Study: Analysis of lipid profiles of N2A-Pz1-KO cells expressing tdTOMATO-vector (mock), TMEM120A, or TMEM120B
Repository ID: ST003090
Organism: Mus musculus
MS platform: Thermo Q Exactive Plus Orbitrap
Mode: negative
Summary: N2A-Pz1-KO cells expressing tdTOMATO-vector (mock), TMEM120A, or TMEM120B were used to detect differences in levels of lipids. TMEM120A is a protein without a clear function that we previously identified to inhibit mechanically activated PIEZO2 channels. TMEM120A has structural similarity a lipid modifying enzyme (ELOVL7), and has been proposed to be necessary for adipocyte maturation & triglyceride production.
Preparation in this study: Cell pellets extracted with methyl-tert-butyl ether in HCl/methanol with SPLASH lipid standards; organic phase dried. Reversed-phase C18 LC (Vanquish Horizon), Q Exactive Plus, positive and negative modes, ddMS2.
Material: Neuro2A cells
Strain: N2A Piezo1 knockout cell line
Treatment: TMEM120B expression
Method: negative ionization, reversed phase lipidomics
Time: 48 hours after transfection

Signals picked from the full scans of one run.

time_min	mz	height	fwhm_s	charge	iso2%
15.07	286.000	6.0e4	14	-	-
15.07	713.577	5.6e4	6	-	-
15.07	211.134	5.6e4	69	-	-
15.07	780.712	5.1e4	3	-	-
15.07	792.557	4.5e4	11	-	-
15.08	665.629	1.5e5	12	-	-
15.08	326.188	1.5e5	440	-	-
15.08	993.739	1.3e5	15	-	-
15.08	701.495	1.2e5	18	-	-
15.08	686.559	1.2e5	10	-	-
15.08	681.678	1.1e5	10	-	-
15.08	1025.817	7.6e4	10	-	-
15.08	703.590	4.9e4	6	-	-
15.09	428.874	2.3e5	479	-	-
15.09	213.186	1.3e5	383	-	-
15.09	641.573	1.3e5	11	1	-
15.09	559.471	1.0e5	10	-	-
15.09	465.009	9.2e4	142	-	-
15.09	1129.594	7.1e4	12	-	-
15.09	739.510	7.1e4	12	-	-
15.09	327.180	5.6e4	292	-	-
15.09	932.689	5.1e4	10	-	-
15.09	753.608	4.7e4	6	-	-
15.10	312.172	1.6e5	432	-	-
15.10	685.557	1.3e5	9	-	-
15.10	460.330	8.7e4	157	-	-
15.10	547.545	6.5e4	11	-	-
15.10	725.642	5.3e4	6	-	-
15.10	241.056	5.0e4	73	-	-
15.11	664.625	3.4e5	11	-	-
15.11	637.625	3.0e5	16	1	-
15.11	617.529	1.3e5	10	-	-
15.11	643.544	1.2e5	13	-	-
15.11	659.539	1.0e5	12	1	56
15.11	982.752	9.5e4	16	-	-
15.11	646.565	9.1e4	10	-	-
15.11	802.812	8.5e4	11	-	-
15.11	771.617	8.4e4	11	-	-
15.12	814.672	1.3e5	11	1	-
15.12	712.575	1.1e5	10	-	-
15.12	701.998	1.0e5	15	-	-
15.12	918.719	6.2e4	14	-	-
15.12	711.572	5.6e4	8	-	-
15.12	898.689	5.1e4	11	-	-
15.13	240.983	3.3e5	219	-	-
15.13	714.500	1.9e5	21	1	-
15.13	668.591	8.5e4	13	-	-
15.13	513.444	7.0e4	9	-	-
15.13	503.483	3.5e5	11	-	-
15.13	801.809	1.2e5	11	-	-
15.13	540.463	6.1e4	10	-	-
15.14	727.510	1.9e5	18	-	-
15.15	563.577	3.6e5	13	1	11
15.15	561.562	1.7e5	11	1	-
15.15	945.741	7.8e4	15	-	-
15.15	873.868	6.6e4	8	1	-
15.15	613.582	4.6e4	10	-	-
15.16	504.486	1.5e5	12	-	-
15.16	257.240	1.1e5	8	-	-
15.16	754.696	7.9e4	12	-	-
15.16	644.548	6.3e4	12	-	-
15.16	983.756	5.6e4	19	-	-
15.16	789.659	4.9e4	10	-	-
15.16	821.568	4.6e4	67	-	-
15.17	890.725	3.7e5	16	1	25
15.17	575.577	3.0e5	13	1	-
15.17	651.641	2.7e5	10	1	15
15.17	667.588	1.6e5	12	-	-
15.17	1157.625	1.4e5	10	1	-
15.17	715.004	1.1e5	16	-	-
15.17	856.684	1.1e5	13	-	-
15.17	702.499	7.4e4	9	-	-
15.17	640.600	5.3e4	9	-	-
15.17	729.604	5.3e4	8	-	-
15.18	653.629	1.3e5	11	1	-
15.18	798.721	5.4e4	10	-	-
15.19	944.737	1.2e5	17	-	-
15.19	897.686	7.7e4	11	-	-
15.20	916.740	3.0e5	16	1	-
15.20	693.605	5.8e4	10	-	-
15.20	1160.599	4.9e4	11	-	-
15.20	652.625	2.6e5	10	-	-
15.20	728.013	1.3e5	15	-	-
15.20	772.591	6.2e4	16	-	-
15.20	893.700	4.9e4	13	-	-
15.21	681.616	3.6e5	10	1	14
15.21	740.657	1.6e5	11	1	-
15.21	857.687	7.2e4	10	-	-
15.21	739.658	6.7e4	8	-	-
15.21	492.487	4.9e4	9	-	-
15.21	768.711	4.7e4	12	-	-
15.22	736.683	3.6e5	11	1	12
15.22	623.918	2.0e5	473	-	-
15.22	646.615	1.1e5	11	-	-
15.22	703.569	5.6e4	9	-	-
15.22	771.590	5.4e4	10	-	-
15.22	798.606	5.1e4	12	-	-
15.22	529.499	5.0e4	10	-	-
15.22	479.025	4.6e4	34	-	-
15.23	985.771	2.3e5	16	-	-
15.23	655.599	1.2e5	10	-	-
15.23	574.557	6.1e4	8	-	-
15.23	723.615	5.9e4	13	-	-
15.24	654.596	1.6e5	10	-	-
15.24	427.054	6.7e4	51	-	-
15.24	857.650	6.5e4	12	1	-
15.24	728.515	6.4e4	21	-	-
15.24	656.592	5.5e4	9	-	-
15.24	873.686	5.1e4	10	1	-
15.24	908.692	4.9e4	13	-	-
15.25	592.612	9.6e4	18	-	-
15.25	657.596	4.6e4	6	-	-
15.26	704.658	1.3e5	11	1	-
15.26	962.731	8.1e4	13	-	-
15.26	779.602	5.5e4	16	-	-
15.26	647.618	5.3e4	11	-	-
15.26	491.483	1.2e5	11	-	-
15.26	1040.754	9.7e4	13	-	-
15.26	797.690	7.8e4	10	1	-
15.27	257.240	9.1e4	3	-	-
15.27	263.035	7.6e4	181	-	-
15.28	933.739	3.2e5	15	1	-
15.28	935.709	1.1e5	17	1	-
15.28	687.571	8.3e4	10	-	-
15.28	987.743	5.7e4	16	-	-
15.28	994.748	5.4e4	26	-	-
15.29	1021.770	7.1e4	13	-	-
15.29	899.701	6.0e4	9	1	-
15.29	1041.757	5.6e4	17	-	-
15.30	773.632	6.3e4	8	1	-
15.30	1014.739	4.6e4	12	-	-
15.30	808.742	4.5e4	8	-	-
15.31	591.608	2.0e5	22	-	-
15.32	961.727	1.5e5	16	-	-
15.32	714.590	1.4e5	9	-	-
15.32	1020.767	9.6e4	15	-	-
15.32	257.240	8.5e4	3	-	-
15.32	688.574	4.6e4	11	-	-
15.32	490.892	1.3e5	417	-	-
15.32	713.587	1.3e5	11	-	-
15.32	740.605	1.1e5	11	1	-
15.32	799.648	9.1e4	11	1	-
15.32	782.727	8.4e4	11	1	-
15.32	588.505	6.2e4	9	-	-
15.32	715.583	4.8e4	9	-	-
15.33	621.922	5.2e4	257	-	-
15.34	669.604	1.2e5	10	1	-
15.34	568.495	8.3e4	10	1	-
15.35	695.621	1.5e5	12	1	-
15.35	587.502	1.4e5	10	-	-
15.35	843.858	1.1e5	11	1	-
15.35	671.575	8.1e4	10	-	-
15.35	739.602	4.6e4	11	-	-
15.36	532.518	1.1e5	11	-	-
15.36	723.725	7.3e4	12	1	-
15.36	915.914	5.2e4	9	-	-
15.36	253.145	5.2e4	35	-	-
15.36	542.479	4.7e4	11	-	-
15.37	479.483	2.3e5	10	1	-
15.37	738.700	6.0e4	12	-	-
15.37	543.472	4.5e4	8	-	-
15.38	764.652	2.5e5	11	-	-
15.39	531.514	2.7e5	11	-	-
15.39	627.536	6.6e4	10	1	-
15.39	672.578	5.1e4	10	-	-
15.39	766.623	4.8e4	10	-	-
15.39	603.608	1.1e5	15	1	-
15.39	541.475	1.1e5	10	-	-
15.39	624.920	6.2e4	192	-	-
15.39	709.709	5.4e4	13	1	-
15.39	972.768	5.1e4	15	-	-
15.40	259.999	1.6e5	478	-	-
15.40	257.240	1.1e5	4	-	-
15.40	1010.783	5.6e4	15	-	-
15.40	589.593	5.3e4	21	-	-
15.41	290.969	1.1e5	110	-	-
15.41	618.628	9.8e4	11	-	-
15.42	918.756	1.2e5	16	1	-
15.42	621.647	5.1e4	13	-	-
15.43	605.624	2.5e5	15	1	-
15.43	751.649	6.9e4	15	-	-
15.43	944.774	5.4e4	18	-	-
15.44	706.673	2.4e5	11	1	12
15.44	286.000	4.8e4	168	-	-
15.45	617.625	1.9e5	13	-	-
15.45	680.659	1.8e5	9	1	13
15.45	257.240	1.0e5	8	-	-
15.45	725.631	5.7e4	10	-	-
15.46	988.790	1.2e5	16	-	-
15.47	901.717	7.9e4	11	1	-
15.47	816.747	6.3e4	10	-	-
15.48	961.772	1.3e5	15	-	-
15.51	963.743	6.5e4	15	1	-
15.51	799.705	5.6e4	10	-	-
15.51	519.514	4.5e4	10	-	-
15.52	1012.798	3.2e5	16	1	-
15.52	634.659	6.9e4	24	-	-
15.52	962.775	5.9e4	11	-	-
15.52	825.720	4.7e4	9	-	-
15.52	989.758	1.0e5	17	1	-
